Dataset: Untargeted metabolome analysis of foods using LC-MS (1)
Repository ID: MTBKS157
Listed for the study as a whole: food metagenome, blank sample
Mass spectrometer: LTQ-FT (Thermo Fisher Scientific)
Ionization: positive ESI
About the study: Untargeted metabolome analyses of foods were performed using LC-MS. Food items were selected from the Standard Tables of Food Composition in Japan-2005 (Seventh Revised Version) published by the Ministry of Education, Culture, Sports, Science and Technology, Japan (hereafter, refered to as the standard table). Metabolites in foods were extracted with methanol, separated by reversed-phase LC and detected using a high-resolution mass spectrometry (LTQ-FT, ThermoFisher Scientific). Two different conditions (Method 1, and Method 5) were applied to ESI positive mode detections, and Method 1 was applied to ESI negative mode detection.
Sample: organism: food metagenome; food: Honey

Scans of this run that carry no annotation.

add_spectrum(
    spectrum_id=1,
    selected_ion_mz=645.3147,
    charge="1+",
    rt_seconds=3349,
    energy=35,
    peaks=[(443.2449, 100)]
)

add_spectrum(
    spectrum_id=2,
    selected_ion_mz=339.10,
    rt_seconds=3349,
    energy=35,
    peaks=[(190.8669, 5), (194.9259, 6), (229.1528, 6), (241.1120, 6), (249.1528, 51), (265.1745, 8), (277.2363, 16), (290.0981, 5), (293.0704, 12), (295.3045, 4), (298.0217, 4), (310.7545, 7), (320.1571, 21), (321.2632, 100)]
)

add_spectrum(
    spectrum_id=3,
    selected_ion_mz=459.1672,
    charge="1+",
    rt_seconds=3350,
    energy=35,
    peaks=[(239.1306, 4), (257.0923, 21), (441.1847, 100)]
)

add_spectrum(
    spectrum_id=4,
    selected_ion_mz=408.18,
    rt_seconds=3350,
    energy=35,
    peaks=[(210.0520, 10), (230.1940, 5), (238.1229, 29), (242.1006, 10), (255.2449, 46), (256.1160, 100), (288.2297, 5), (348.0783, 10), (362.2027, 3), (372.2880, 11), (380.2087, 5), (390.1311, 68)]
)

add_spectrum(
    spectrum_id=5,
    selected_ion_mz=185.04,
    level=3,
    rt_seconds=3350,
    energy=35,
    peaks=[(110.9232, 3), (121.0163, 19), (139.0315, 100), (148.9388, 28), (156.9569, 10), (167.0127, 16)]
)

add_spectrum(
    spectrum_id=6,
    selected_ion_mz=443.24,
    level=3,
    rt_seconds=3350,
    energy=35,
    peaks=[(222.9699, 6), (241.1144, 100), (259.0334, 7), (425.1804, 32)]
)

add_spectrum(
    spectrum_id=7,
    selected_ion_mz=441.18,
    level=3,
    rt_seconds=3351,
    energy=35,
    peaks=[(239.0179, 18), (257.0567, 100), (274.8429, 12), (379.2246, 11), (423.3413, 9)]
)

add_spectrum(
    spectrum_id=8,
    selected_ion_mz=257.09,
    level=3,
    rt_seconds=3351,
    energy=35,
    peaks=[(239.0622, 100)]
)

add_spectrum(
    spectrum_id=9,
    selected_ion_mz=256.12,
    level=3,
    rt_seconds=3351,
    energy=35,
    peaks=[(238.1835, 100)]
)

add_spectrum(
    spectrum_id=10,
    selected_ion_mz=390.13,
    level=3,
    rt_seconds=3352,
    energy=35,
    peaks=[(179.1467, 9), (226.2356, 31), (231.1751, 17), (258.2622, 16), (269.1686, 12), (289.3058, 13), (300.3127, 8), (320.3632, 11), (330.3692, 37), (341.5244, 34), (344.3994, 26), (345.9002, 15), (348.1491, 23), (352.4609, 6), (359.8617, 25), (362.2765, 47), (362.9781, 15), (372.1941, 100)]
)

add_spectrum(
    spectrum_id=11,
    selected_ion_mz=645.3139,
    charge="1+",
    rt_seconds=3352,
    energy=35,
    peaks=[(443.2583, 100)]
)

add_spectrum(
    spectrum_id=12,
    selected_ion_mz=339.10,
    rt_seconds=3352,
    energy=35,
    peaks=[(117.0076, 6), (129.1338, 6), (167.1900, 4), (181.0452, 5), (185.0538, 8), (191.1771, 6), (199.1724, 3), (211.0545, 5), (213.1819, 3), (237.1731, 10), (239.1374, 19), (249.0052, 31), (265.1910, 15), (275.0491, 3), (276.3174, 4), (279.1341, 7), (292.0046, 14), (293.0984, 20), (295.2870, 8), (297.0424, 3), (302.1456, 4), (321.2079, 100), (321.9862, 11), (330.7249, 16)]
)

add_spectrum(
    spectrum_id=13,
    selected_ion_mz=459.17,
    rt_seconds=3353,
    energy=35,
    peaks=[(239.0226, 6), (256.9745, 32), (440.2213, 44), (441.2108, 100)]
)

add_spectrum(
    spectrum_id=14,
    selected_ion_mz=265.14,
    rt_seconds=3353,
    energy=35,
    peaks=[(147.0407, 3), (151.0313, 14), (153.1202, 6), (163.0276, 13), (173.1812, 8), (175.1275, 3), (177.1817, 6), (180.8951, 12), (184.9716, 8), (187.1055, 16), (190.9332, 9), (200.9991, 25), (203.2519, 6), (205.0496, 55), (208.9829, 60), (219.1308, 30), (224.0901, 4), (229.0769, 31), (247.0558, 100)]
)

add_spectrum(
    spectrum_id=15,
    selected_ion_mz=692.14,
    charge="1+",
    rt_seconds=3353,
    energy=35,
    peaks=[(377.9875, 5), (430.2250, 3), (442.0911, 11), (472.0062, 5), (489.3477, 15), (490.0619, 29), (503.1716, 7), (512.3011, 53), (513.3119, 27), (514.2454, 21), (528.3708, 13), (529.2621, 4), (571.8187, 15), (583.9372, 80), (613.9286, 15), (620.2961, 5), (626.1823, 8), (632.4177, 4), (633.4006, 15), (643.9923, 62), (647.6099, 8), (654.2864, 11), (655.5720, 7), (656.3892, 11), (661.9255, 58), (673.5142, 22), (674.2177, 100)]
)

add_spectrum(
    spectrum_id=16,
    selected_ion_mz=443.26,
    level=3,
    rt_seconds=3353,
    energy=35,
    peaks=[(223.0888, 38), (241.0375, 100), (258.3902, 4), (425.3490, 48)]
)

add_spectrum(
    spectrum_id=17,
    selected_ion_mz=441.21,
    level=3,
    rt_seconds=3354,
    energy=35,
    peaks=[(212.8798, 5), (239.0532, 20), (257.0880, 100), (274.8514, 10), (298.1330, 3), (379.3416, 9), (397.0371, 3), (423.2601, 18)]
)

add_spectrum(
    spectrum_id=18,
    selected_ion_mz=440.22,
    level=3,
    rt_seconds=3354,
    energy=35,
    peaks=[(238.8923, 34), (255.9631, 14), (256.9814, 100), (273.6480, 4), (274.7088, 22), (326.0971, 4), (358.3158, 6), (361.3172, 12), (366.1383, 4), (379.2180, 4), (383.2894, 5), (398.3799, 15), (404.1360, 16), (405.2390, 3), (413.3052, 7), (422.2546, 32), (423.3781, 14)]
)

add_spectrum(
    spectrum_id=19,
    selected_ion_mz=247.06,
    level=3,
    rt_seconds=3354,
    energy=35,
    peaks=[(124.9641, 5), (145.2038, 6), (146.9651, 3), (149.1013, 5), (152.8943, 3), (161.0372, 3), (163.0725, 16), (165.2723, 5), (177.1630, 4), (185.0875, 3), (187.2138, 14), (188.7854, 3), (201.0847, 10), (205.0102, 25), (219.1391, 11), (229.0876, 100)]
)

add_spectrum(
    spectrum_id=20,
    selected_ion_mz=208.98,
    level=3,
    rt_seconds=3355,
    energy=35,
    peaks=[(119.0590, 24), (120.7072, 7), (145.0323, 13), (146.9237, 37), (148.8155, 34), (162.9795, 39), (181.0203, 32), (191.0498, 100)]
)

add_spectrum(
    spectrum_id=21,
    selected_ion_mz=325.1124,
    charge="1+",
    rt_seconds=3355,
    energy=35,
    peaks=[(144.8970, 6), (162.8454, 8), (212.0729, 4), (253.0500, 6), (258.2795, 5), (258.9743, 5), (268.1669, 100), (269.2107, 42), (271.0405, 14), (288.2781, 14), (288.9824, 61), (307.0966, 18)]
)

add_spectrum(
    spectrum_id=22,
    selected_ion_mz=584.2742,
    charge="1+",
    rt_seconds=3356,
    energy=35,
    peaks=[(275.1749, 5), (420.4025, 85), (438.3108, 100)]
)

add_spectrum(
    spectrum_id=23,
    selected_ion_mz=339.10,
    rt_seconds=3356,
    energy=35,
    peaks=[(107.0426, 3), (164.0417, 4), (175.0499, 6), (183.0922, 6), (195.0968, 4), (225.0016, 6), (235.1203, 3), (249.2649, 78), (293.2177, 48), (298.1676, 8), (303.2715, 38), (308.3183, 8), (308.9546, 5), (312.2491, 8), (321.2695, 100)]
)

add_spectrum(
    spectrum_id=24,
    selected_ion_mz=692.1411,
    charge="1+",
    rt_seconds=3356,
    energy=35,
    peaks=[(356.9835, 3), (370.8184, 7), (471.7242, 7), (472.5118, 3), (489.9952, 21), (491.7379, 3), (512.1657, 23), (513.1357, 21), (514.3011, 41), (529.3876, 4), (572.0254, 6), (583.9400, 25), (601.7072, 6), (614.0142, 4), (625.9639, 4), (631.9313, 10), (634.0430, 3), (636.3086, 7), (644.1268, 58), (647.7719, 4), (655.6839, 11), (661.5554, 19), (662.1652, 14), (671.3016, 3), (674.1102, 100), (690.5969, 5)]
)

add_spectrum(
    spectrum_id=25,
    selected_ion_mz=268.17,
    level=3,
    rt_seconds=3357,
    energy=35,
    peaks=[(212.0602, 100), (252.3179, 19), (253.0849, 7)]
)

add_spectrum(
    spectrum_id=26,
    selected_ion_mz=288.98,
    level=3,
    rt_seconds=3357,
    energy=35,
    peaks=[(85.0037, 95), (144.9987, 27), (245.3049, 59), (253.2479, 100)]
)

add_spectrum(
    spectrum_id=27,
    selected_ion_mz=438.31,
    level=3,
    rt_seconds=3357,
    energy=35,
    peaks=[(147.0658, 12), (204.1980, 100), (218.1971, 14), (274.4734, 6), (275.3916, 9), (292.2776, 82), (301.3698, 3), (318.2457, 9), (420.4601, 15), (421.4471, 28)]
)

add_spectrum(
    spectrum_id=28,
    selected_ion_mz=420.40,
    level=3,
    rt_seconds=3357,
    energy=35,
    peaks=[(147.0351, 11), (203.0523, 60), (204.1897, 45), (217.1275, 100), (218.0857, 10), (274.1392, 10), (275.1603, 40)]
)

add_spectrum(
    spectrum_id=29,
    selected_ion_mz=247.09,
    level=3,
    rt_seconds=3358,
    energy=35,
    peaks=[(96.9255, 3), (119.0302, 10), (151.1375, 6), (163.0617, 23), (168.9784, 6), (177.4164, 6), (182.8688, 18), (186.9372, 25), (203.2437, 15), (205.0475, 27), (211.0323, 5), (219.2272, 13), (229.1168, 100)]
)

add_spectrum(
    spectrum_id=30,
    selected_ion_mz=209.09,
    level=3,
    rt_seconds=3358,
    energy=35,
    peaks=[(79.1074, 7), (119.0534, 85), (121.0662, 42), (135.1585, 29), (137.1846, 13), (147.1456, 58), (149.0724, 76), (162.9436, 97), (165.2453, 16), (172.7195, 11), (181.2493, 6), (191.0783, 100)]
)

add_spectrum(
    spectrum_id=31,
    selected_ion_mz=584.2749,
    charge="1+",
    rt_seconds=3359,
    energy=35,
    peaks=[(275.1786, 6), (420.3819, 85), (438.2775, 100)]
)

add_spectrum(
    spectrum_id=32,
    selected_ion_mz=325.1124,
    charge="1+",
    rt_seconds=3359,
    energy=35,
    peaks=[(126.9313, 3), (144.8900, 6), (162.8233, 9), (258.8027, 16), (268.1614, 39), (269.1823, 43), (271.0377, 30), (288.8293, 100), (307.1487, 27)]
)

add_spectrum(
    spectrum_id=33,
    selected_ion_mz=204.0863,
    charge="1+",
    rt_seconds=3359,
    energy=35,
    peaks=[(95.9205, 15), (113.9601, 69), (125.9502, 21), (137.9970, 26), (144.0057, 15), (150.0248, 9), (155.9747, 20), (162.0956, 3), (168.0064, 100), (185.9731, 38)]
)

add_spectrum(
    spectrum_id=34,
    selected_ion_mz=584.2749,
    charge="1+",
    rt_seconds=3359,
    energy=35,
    peaks=[(275.1769, 4), (420.3951, 69), (421.4037, 100), (438.3430, 44), (439.3329, 98), (567.2836, 7)]
)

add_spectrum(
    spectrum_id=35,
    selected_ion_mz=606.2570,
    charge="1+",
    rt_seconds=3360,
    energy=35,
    peaks=[(314.2670, 8), (403.3703, 5), (458.2062, 6), (460.3023, 100), (461.3812, 11), (515.8895, 4), (588.0584, 4), (597.1880, 4)]
)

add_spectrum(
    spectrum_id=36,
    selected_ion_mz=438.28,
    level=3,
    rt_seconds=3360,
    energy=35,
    peaks=[(147.0878, 20), (155.1605, 4), (172.2262, 4), (204.1325, 100), (218.1239, 16), (274.6726, 19), (275.2776, 22), (292.2923, 94), (318.2147, 6), (420.3459, 18), (421.2580, 52)]
)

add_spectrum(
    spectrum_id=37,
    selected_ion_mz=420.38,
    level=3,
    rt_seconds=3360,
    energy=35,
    peaks=[(146.9703, 16), (203.0852, 47), (204.1015, 51), (204.7924, 5), (217.1745, 100), (218.1758, 9), (257.3667, 3), (274.3791, 23), (275.2793, 39)]
)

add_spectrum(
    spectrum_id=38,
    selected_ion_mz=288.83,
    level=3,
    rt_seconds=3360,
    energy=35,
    peaks=[(96.8058, 12), (145.0072, 28), (163.0146, 52), (189.0752, 89), (199.1486, 35), (210.9694, 72), (228.7760, 17), (242.2729, 91), (253.0593, 100), (259.2850, 52), (261.0466, 33), (271.4369, 66)]
)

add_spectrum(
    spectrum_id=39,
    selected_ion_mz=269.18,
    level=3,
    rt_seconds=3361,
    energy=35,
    peaks=[(120.0883, 4), (212.0992, 40), (213.1611, 100), (253.1711, 11)]
)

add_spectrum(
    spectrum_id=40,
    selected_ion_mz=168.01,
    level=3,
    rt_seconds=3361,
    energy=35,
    peaks=[(97.8011, 5), (107.8992, 4), (109.9693, 100), (126.0157, 57), (126.9371, 7), (137.9147, 17), (150.0326, 70)]
)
